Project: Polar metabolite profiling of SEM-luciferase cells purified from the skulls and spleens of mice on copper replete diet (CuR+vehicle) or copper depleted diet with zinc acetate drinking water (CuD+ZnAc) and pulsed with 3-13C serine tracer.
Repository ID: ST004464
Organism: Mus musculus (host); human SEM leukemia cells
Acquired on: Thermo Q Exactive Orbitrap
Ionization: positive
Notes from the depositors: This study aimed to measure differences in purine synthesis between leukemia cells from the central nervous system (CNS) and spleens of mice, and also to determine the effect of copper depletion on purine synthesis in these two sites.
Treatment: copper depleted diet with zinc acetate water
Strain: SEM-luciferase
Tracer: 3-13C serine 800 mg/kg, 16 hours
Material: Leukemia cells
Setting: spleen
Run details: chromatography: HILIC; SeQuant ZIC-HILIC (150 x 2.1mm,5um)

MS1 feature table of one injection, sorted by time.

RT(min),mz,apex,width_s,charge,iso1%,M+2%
4.78,231.093,4.2e5,23,-,-,-
4.78,358.351,2.2e5,84,-,-,-
4.78,246.063,2.0e5,21,-,-,-
4.78,831.429,1.9e5,33,-,-,-
4.78,751.378,1.4e5,70,-,-,-
4.78,336.296,1.3e5,10,-,-,-
4.78,250.982,1.2e5,33,-,-,-
4.78,332.317,1.2e5,65,-,-,-
4.78,445.309,1.2e5,56,-,-,-
4.78,702.505,1.2e5,73,-,-,-
4.78,183.076,1.1e5,9,-,-,-
4.78,238.195,1.1e5,15,-,-,-
4.78,290.231,9.8e4,7,-,-,-
4.78,355.324,9.3e4,7,-,-,-
4.80,176.139,3.2e5,17,-,-,-
4.80,131.081,3.1e5,28,-,-,-
4.80,846.876,2.6e5,28,-,-,-
4.80,192.137,2.4e5,43,-,-,-
4.80,708.480,1.6e5,46,-,-,-
4.80,217.101,1.4e5,43,-,-,-
4.80,468.875,1.3e5,17,-,-,-
4.80,157.133,1.2e5,44,-,-,-
4.80,90.659,1.1e5,9,-,-,-
4.80,166.071,1.0e5,25,-,-,-
4.80,356.151,1.0e5,23,-,-,-
4.82,204.085,5.8e5,73,-,-,-
4.82,118.082,4.8e5,13,-,-,-
4.82,452.902,2.8e5,28,-,-,-
4.82,477.921,2.5e5,28,-,-,-
4.82,210.111,1.4e5,12,-,-,-
4.82,214.069,1.3e5,56,-,-,-
4.82,163.147,1.2e5,33,-,-,-
4.82,131.085,1.2e5,17,-,-,-
4.82,288.207,1.1e5,12,-,-,-
4.82,384.291,1.1e5,30,-,-,-
4.82,195.076,1.1e5,7,-,-,-
4.82,191.163,1.1e5,10,-,-,-
4.82,377.307,9.8e4,21,-,-,-
4.82,310.299,9.6e4,20,-,-,-
4.82,772.589,8.6e4,12,-,-,-
4.84,256.169,1.4e5,32,-,-,-
4.84,368.406,1.4e5,81,-,-,-
4.84,334.099,1.3e5,31,-,-,-
4.84,333.286,1.2e5,53,-,-,-
4.84,527.401,1.1e5,24,-,-,-
4.84,258.162,9.5e4,20,-,-,-
4.85,237.191,5.6e5,71,-,-,-
4.85,261.123,2.3e5,26,-,-,-
4.85,571.993,1.4e5,56,-,-,-
4.85,163.071,1.4e5,20,-,-,-
4.85,116.107,1.1e5,63,-,-,-
4.85,200.127,1.1e5,66,-,-,-
4.87,101.071,5.3e5,8,-,-,-
4.87,137.082,4.3e5,9,-,-,-
4.87,140.081,3.5e5,8,-,-,-
4.87,73.076,3.3e5,10,-,-,-
4.87,113.071,3.0e5,25,-,-,-
4.87,136.086,3.0e5,8,-,-,-
4.87,309.053,2.9e5,8,-,-,-
4.87,122.071,2.9e5,9,-,-,-
4.87,97.076,2.7e5,10,-,-,-
4.87,255.037,2.4e5,8,-,-,-
4.87,154.097,2.3e5,7,-,-,-
4.87,166.097,1.9e5,37,-,-,-
4.87,127.086,1.7e5,28,-,-,-
4.87,98.071,1.6e5,9,-,-,-
4.87,162.112,9.0e4,8,-,-,-
4.89,127.072,1.1e5,14,-,-,-
4.91,129.104,5.3e5,9,-,-,-
4.91,86.060,1.6e5,39,-,-,-
4.91,419.091,1.6e5,69,-,-,-
4.91,190.070,1.0e5,23,-,-,-
4.93,295.142,1.1e5,36,-,-,-
4.93,213.158,1.1e5,60,-,-,-
4.95,137.045,5.0e5,52,-,-,-
4.95,166.107,2.8e5,21,-,-,-
4.95,421.312,1.5e5,78,-,-,-
4.95,796.510,1.4e5,127,-,-,-
4.95,137.065,1.4e5,136,-,-,-
4.95,119.085,1.3e5,16,-,-,-
4.95,285.196,1.3e5,35,-,-,-
4.95,244.083,1.0e5,15,-,-,-
4.95,254.205,8.8e4,10,-,-,-
4.97,156.065,1.8e5,48,-,-,-
4.97,172.066,1.5e5,21,-,-,-
4.97,155.074,1.4e5,20,-,-,-
4.97,142.122,1.2e5,83,-,-,-
4.97,282.123,1.1e5,29,-,-,-
4.97,355.324,1.0e5,18,-,-,-
4.99,156.066,1.1e5,10,-,-,-
5.01,129.104,5.2e5,10,-,-,-
5.01,232.150,1.2e5,27,-,-,-
5.01,330.250,8.4e4,10,-,-,-
5.01,769.525,8.3e4,13,-,-,-
5.01,304.288,8.3e4,13,-,-,-
5.03,133.031,4.7e5,22,-,-,-
5.03,140.044,2.8e5,23,-,-,-
5.03,218.135,2.8e5,35,-,-,-
5.03,151.061,2.0e5,21,-,-,-
5.03,206.099,1.5e5,20,-,-,-
5.03,215.128,1.5e5,15,-,-,-
5.03,152.053,1.3e5,24,-,-,-
5.03,107.065,1.2e5,17,-,-,-
5.03,733.523,1.0e5,27,-,-,-
5.03,770.573,1.0e5,7,-,-,-
5.03,165.018,9.9e4,21,-,-,-
5.03,146.059,9.7e4,14,-,-,-
5.03,238.085,9.7e4,13,-,-,-
5.03,132.065,7.4e4,9,-,-,-
5.05,157.071,1.6e5,21,-,-,-
5.05,502.213,8.2e4,13,-,-,-
5.07,198.103,1.6e5,25,-,-,-
5.07,120.101,1.2e5,14,-,-,-
5.07,338.143,9.6e4,13,-,-,-
5.07,140.034,8.0e4,17,-,-,-
5.08,104.052,1.3e5,16,-,-,-
5.08,846.412,1.2e5,35,-,-,-
5.08,222.146,1.1e5,46,-,-,-
5.08,156.101,1.0e5,33,-,-,-
5.08,162.112,1.0e5,10,-,-,-
5.08,144.138,9.1e4,13,-,-,-
5.10,130.061,1.4e5,56,-,-,-
5.10,234.144,1.2e5,54,-,-,-
5.12,137.070,2.3e5,24,-,-,-
5.12,517.007,2.2e5,32,-,-,-
5.12,120.060,1.8e5,15,-,-,-
5.12,305.145,1.1e5,12,-,-,-
5.12,156.080,1.0e5,15,-,-,-
5.12,131.085,8.9e4,6,-,-,-
5.14,157.169,4.6e5,45,-,-,-
5.14,117.138,1.1e5,17,-,-,-
5.14,537.157,1.0e5,12,-,-,-
5.14,193.001,1.0e5,20,-,-,-
5.14,120.071,8.9e4,20,-,-,-
5.14,198.112,8.3e4,21,-,-,-
5.14,311.210,6.9e4,8,-,-,-
5.16,204.132,1.9e5,30,-,-,-
5.16,123.080,8.7e4,8,-,-,-
5.18,139.086,2.4e5,23,-,-,-
5.18,73.076,1.8e5,5,-,-,-
5.18,149.070,1.7e5,31,-,-,-
5.18,145.985,9.9e4,53,-,-,-
5.18,191.163,9.2e4,9,-,-,-
5.20,120.061,1.9e5,18,-,-,-
5.20,175.109,9.1e4,15,-,-,-
5.22,142.086,7.7e4,18,-,-,-
5.22,753.487,7.5e4,10,-,-,-
5.24,575.970,8.8e4,9,-,-,-
5.26,306.087,2.5e5,14,-,-,-
5.26,120.070,2.1e5,39,-,-,-
5.26,770.573,7.5e4,9,-,-,-
5.26,145.133,7.4e4,6,-,-,-
5.28,792.573,1.1e5,16,-,-,-
5.28,420.296,1.0e5,49,-,-,-
5.28,112.095,1.0e5,7,-,-,-
5.28,98.096,7.7e4,9,-,-,-
5.30,102.058,1.6e5,15,-,-,-
5.30,254.205,8.5e4,12,-,-,-
5.32,290.231,1.2e5,52,-,-,-
5.32,275.066,8.8e4,9,-,-,-
5.32,600.433,8.4e4,23,-,-,-
5.32,238.085,6.9e4,6,-,-,-
5.33,129.104,4.1e5,18,-,-,-
5.33,102.058,2.1e5,24,-,-,-
5.33,102.051,1.6e5,31,-,-,-
5.33,408.091,1.3e5,22,-,-,-
5.33,378.151,1.1e5,60,-,-,-
5.33,377.307,1.0e5,47,-,-,-
5.33,328.991,1.0e5,23,-,-,-
5.33,256.257,8.3e4,17,-,-,-
5.33,548.195,8.1e4,17,-,-,-
5.33,136.112,7.9e4,8,-,-,-
5.33,271.087,7.2e4,10,-,-,-
5.35,72.044,5.2e5,44,-,-,-
5.35,158.117,2.0e5,27,-,-,-
5.35,135.080,1.0e5,18,-,-,-
5.35,144.174,1.0e5,24,-,-,-
5.35,347.092,7.3e4,17,-,-,-
5.37,104.059,1.4e5,25,-,-,-
5.37,134.081,1.1e5,21,-,-,-
5.37,326.994,1.0e5,30,-,-,-
5.37,189.086,9.9e4,9,-,-,-
5.37,433.306,9.7e4,51,-,-,-
5.37,338.143,8.7e4,21,-,-,-
5.37,678.445,8.7e4,12,-,-,-
5.37,571.427,8.7e4,28,-,-,-
5.37,102.027,6.4e4,9,-,-,-
5.39,547.976,4.5e5,54,1,26,-
5.39,410.051,4.0e5,16,-,-,-
5.39,138.076,3.8e5,35,-,-,-
5.39,141.065,2.4e5,27,-,-,-
5.39,428.059,2.3e5,28,-,-,-
5.39,120.069,1.7e5,46,-,-,-
5.39,130.163,1.5e5,20,-,-,-
5.39,283.181,1.0e5,31,-,-,-
5.39,336.296,8.8e4,12,-,-,-
5.39,153.065,7.4e4,10,-,-,-
5.39,269.099,6.8e4,12,-,-,-
5.41,130.153,1.5e5,28,-,-,-
5.41,305.145,1.1e5,52,-,-,-
